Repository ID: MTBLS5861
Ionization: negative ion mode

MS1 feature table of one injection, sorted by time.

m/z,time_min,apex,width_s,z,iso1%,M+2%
1006.834,14.23,1.4e5,10,1,71,-
735.482,14.23,1.4e5,10,2,93,-
1142.877,14.23,1.1e5,7,1,75,-
708.691,14.23,4.0e4,8,1,51,-
312.853,14.23,3.6e4,21,-,-,-
947.753,14.23,3.4e4,15,1,45,-
718.582,14.23,3.1e4,40,1,45,-
1070.837,14.23,2.6e4,17,-,-,-
663.615,14.23,2.0e4,24,-,-,-
1174.841,14.23,1.7e4,8,-,-,-
1149.830,14.23,1.6e4,15,2,79,-
760.490,14.26,1.7e5,12,2,93,-
964.824,14.26,1.4e5,12,1,66,34
1103.808,14.26,9.7e4,8,1,75,34
723.484,14.26,9.0e4,13,2,79,-
771.596,14.26,6.7e4,36,-,-,-
1027.821,14.26,4.4e4,10,1,64,-
1024.846,14.26,3.8e4,10,1,69,-
789.627,14.26,3.6e4,46,1,36,-
1036.801,14.26,3.6e4,8,1,69,-
726.587,14.26,2.5e4,49,1,56,-
972.769,14.26,1.8e4,8,1,65,-
1169.909,14.26,1.6e4,7,-,-,-
944.773,14.26,1.6e4,7,-,-,-
1162.334,14.26,1.3e4,13,2,157,-
1194.864,14.26,1.2e4,15,-,-,-
748.490,14.29,2.2e5,12,2,87,-
840.690,14.29,1.5e5,8,-,-,-
929.735,14.29,9.2e4,8,1,66,24
869.713,14.29,8.9e4,8,-,-,-
969.813,14.29,7.2e4,8,1,40,-
395.391,14.29,6.5e4,8,1,27,-
842.700,14.29,5.1e4,10,1,36,-
1136.830,14.29,2.7e4,12,1,90,-
820.612,14.29,1.6e4,37,-,-,-
744.562,14.29,1.0e4,23,-,-,-
773.497,14.32,2.2e5,12,2,91,-
1096.859,14.32,1.4e5,10,1,74,-
1020.842,14.32,8.8e4,8,1,68,-
1063.810,14.32,8.3e4,15,-,-,-
1182.923,14.32,7.6e4,8,1,77,-
816.685,14.32,6.9e4,8,1,43,-
999.778,14.32,3.5e4,7,1,66,-
1122.875,14.32,2.5e4,10,-,-,-
1113.832,14.32,2.2e4,13,-,-,-
447.289,14.32,1.1e4,37,-,-,-
736.489,14.34,1.9e5,13,2,86,-
1198.918,14.34,4.6e4,8,1,78,-
989.782,14.34,2.4e4,8,-,-,-
910.777,14.34,1.6e4,7,-,-,-
1175.343,14.34,1.5e4,13,2,119,-
1187.850,14.34,1.5e4,10,2,78,-
787.005,14.34,1.5e4,12,2,75,-
1088.825,14.37,1.7e5,18,-,-,-
890.645,14.37,1.2e5,53,1,63,-
960.768,14.37,8.8e4,10,1,60,22
722.706,14.37,7.2e4,10,1,54,-
986.784,14.37,5.5e4,10,1,65,-
1014.796,14.37,5.2e4,10,1,76,-
711.481,14.37,4.0e4,18,2,84,-
699.984,14.37,2.1e4,8,-,-,-
912.748,14.37,2.0e4,8,-,-,-
1012.809,14.37,2.0e4,8,1,70,-
762.615,14.37,1.7e4,27,-,-,-
724.490,14.40,1.9e5,13,2,85,-
1114.848,14.40,3.4e4,22,-,-,-
1039.855,14.40,1.9e4,8,-,-,-
1163.845,14.40,1.6e4,15,-,-,-
1138.840,14.40,1.5e4,25,1,66,-
1136.890,14.43,1.7e5,12,1,76,-
1115.844,14.43,1.4e5,10,1,70,-
1071.846,14.43,1.1e5,10,1,71,30
712.489,14.43,6.6e4,17,2,80,-
771.625,14.43,2.7e4,40,-,-,-
1068.870,14.43,2.6e4,10,1,72,60
1242.424,14.43,2.2e4,15,2,123,-
1168.836,14.43,1.8e4,10,1,81,-
1141.863,14.43,1.7e4,15,1,96,-
876.632,14.43,1.6e4,40,1,57,-
1230.423,14.43,1.4e4,10,2,101,-
1164.348,14.43,1.1e4,12,-,-,-
1098.867,14.45,5.4e4,18,-,-,-
1131.842,14.45,3.4e4,18,1,85,46
1123.879,14.45,2.3e4,17,-,-,-
1187.925,14.45,1.7e4,15,-,-,-
1094.891,14.45,1.5e4,21,1,75,-
752.608,14.45,1.4e4,7,-,-,-
725.581,14.45,1.1e4,7,-,-,-
725.496,14.48,1.6e5,16,-,-,-
992.855,14.48,1.3e5,12,1,68,-
1060.882,14.48,8.2e4,10,1,72,-
1018.871,14.48,4.3e4,13,1,70,-
1157.858,14.48,3.2e4,8,-,-,-
862.614,14.48,2.8e4,60,-,-,-
1081.866,14.48,1.6e4,12,-,-,-
904.626,14.48,1.4e4,50,-,-,-
1228.914,14.48,1.3e4,8,1,115,108
996.842,14.51,1.2e5,8,1,62,27
990.795,14.51,6.5e4,8,1,69,-
1011.865,14.51,5.6e4,15,1,36,-
878.608,14.51,5.4e4,58,-,-,-
1055.848,14.51,4.6e4,15,1,67,-
1052.877,14.51,3.8e4,12,1,78,37
1159.882,14.51,2.6e4,18,-,-,-
893.641,14.51,2.4e4,52,1,48,-
880.618,14.51,2.0e4,62,1,43,-
1108.887,14.51,1.6e4,12,-,-,-
1078.894,14.51,1.3e4,15,1,77,-
1151.341,14.51,1.1e4,15,2,107,-
1240.405,14.51,1.1e4,10,2,145,-
1234.918,14.51,1.1e4,10,2,98,-
823.552,14.51,1.0e4,41,-,-,-
1124.889,14.54,9.8e4,10,-,-,-
1085.875,14.54,4.7e4,10,-,-,-
1210.953,14.54,4.5e4,10,1,84,42
1184.932,14.54,4.4e4,20,1,71,-
967.787,14.54,4.3e4,10,1,62,-
1200.933,14.54,4.2e4,12,1,80,41
1150.904,14.54,2.3e4,12,-,-,-
1226.950,14.54,2.2e4,10,1,92,-
1236.967,14.54,2.0e4,7,1,75,56
775.510,14.54,2.0e4,22,2,84,-
1044.886,14.54,2.0e4,15,1,78,-
1164.856,14.54,1.8e4,15,1,64,-
691.646,14.54,1.6e4,44,-,-,-
224.866,14.54,1.5e4,27,-,-,-
1247.939,14.54,1.1e4,8,1,113,-
1048.880,14.56,1.2e5,10,1,67,-
725.999,14.56,1.2e5,16,-,-,-
1091.850,14.56,5.4e4,7,-,-,-
700.491,14.56,5.1e4,12,2,72,-
888.629,14.56,3.2e4,63,1,54,-
993.803,14.56,2.3e4,10,-,-,-
806.550,14.56,1.9e4,70,1,54,-
863.617,14.56,1.6e4,52,-,-,-
687.483,14.56,1.2e4,7,-,-,-
843.697,14.56,1.1e4,7,-,-,-
713.497,14.59,1.6e5,10,2,81,-
1027.808,14.59,1.3e5,8,1,68,27
994.865,14.59,3.0e4,8,1,52,-
764.013,14.59,2.7e4,16,2,66,-
1152.847,14.59,1.5e4,13,-,-,-
1017.814,14.59,1.5e4,10,-,-,-
822.545,14.59,1.3e4,46,-,-,-
1140.858,14.59,1.3e4,10,-,-,-
1053.824,14.62,5.7e4,10,1,73,-
1075.890,14.62,2.2e4,7,-,-,-
1117.865,14.65,2.0e5,10,1,56,26
1116.864,14.65,1.8e5,10,-,-,-
1164.921,14.65,1.3e5,10,1,73,-
1143.877,14.65,6.2e4,12,-,-,-
1014.816,14.65,3.3e4,12,1,69,-
1232.443,14.65,2.1e4,7,2,139,-
1244.441,14.65,1.8e4,17,2,128,-
988.799,14.65,1.5e4,7,-,-,-
1236.922,14.65,1.4e4,8,-,-,-
864.624,14.65,1.3e4,40,-,-,-
1245.450,14.67,6.5e4,8,2,132,-
806.655,14.67,5.4e4,10,1,56,-
1042.827,14.67,5.4e4,12,1,65,-
1165.832,14.67,1.5e4,7,-,-,-
1169.898,14.67,1.2e4,7,-,-,-
1040.833,14.67,1.2e4,10,-,-,-
780.639,14.70,1.5e5,12,1,51,-
1096.903,14.70,1.4e5,10,1,71,59
1063.954,14.70,1.0e5,8,-,-,-
740.014,14.70,8.6e4,17,-,-,-
1063.102,14.70,7.5e4,8,1,33,-
824.666,14.70,6.7e4,12,1,56,-
1196.866,14.70,5.7e4,10,1,83,48
1222.882,14.70,4.7e4,12,1,88,-
740.517,14.70,3.7e4,22,-,-,-
1074.868,14.70,3.5e4,10,1,56,-
1038.945,14.70,3.3e4,12,-,-,-
1037.125,14.70,2.8e4,8,1,83,-
1063.144,14.70,2.2e4,8,1,76,-
1039.056,14.70,1.8e4,12,-,-,-
1037.163,14.70,1.8e4,7,1,94,-
1038.204,14.70,1.8e4,7,-,-,-
1063.820,14.70,1.7e4,7,3,100,-
1185.892,14.70,1.6e4,15,1,102,-
1058.865,14.70,1.5e4,20,1,61,-
1135.856,14.70,1.3e4,7,-,-,-
1037.793,14.70,1.3e4,7,3,181,-
1188.922,14.70,1.3e4,21,-,-,-
840.662,14.70,1.0e4,17,-,-,-
436.381,14.70,1.0e4,53,-,-,-
1122.918,14.73,1.1e5,12,1,73,-
1151.910,14.73,4.8e4,12,-,-,-
1064.072,14.73,2.9e4,8,-,-,-
1148.932,14.73,1.3e4,12,1,91,103
1093.913,14.73,1.1e4,10,-,-,-
1064.269,14.73,1.0e4,7,-,-,-
1106.924,14.76,2.0e5,15,1,73,-
1109.900,14.76,1.6e5,15,1,76,-
1080.911,14.76,7.0e4,15,1,66,-
790.660,14.76,3.9e4,15,1,55,-
1233.951,14.76,3.5e4,10,2,84,-
1220.944,14.76,3.3e4,7,1,58,-
1212.963,14.76,3.1e4,8,1,66,57
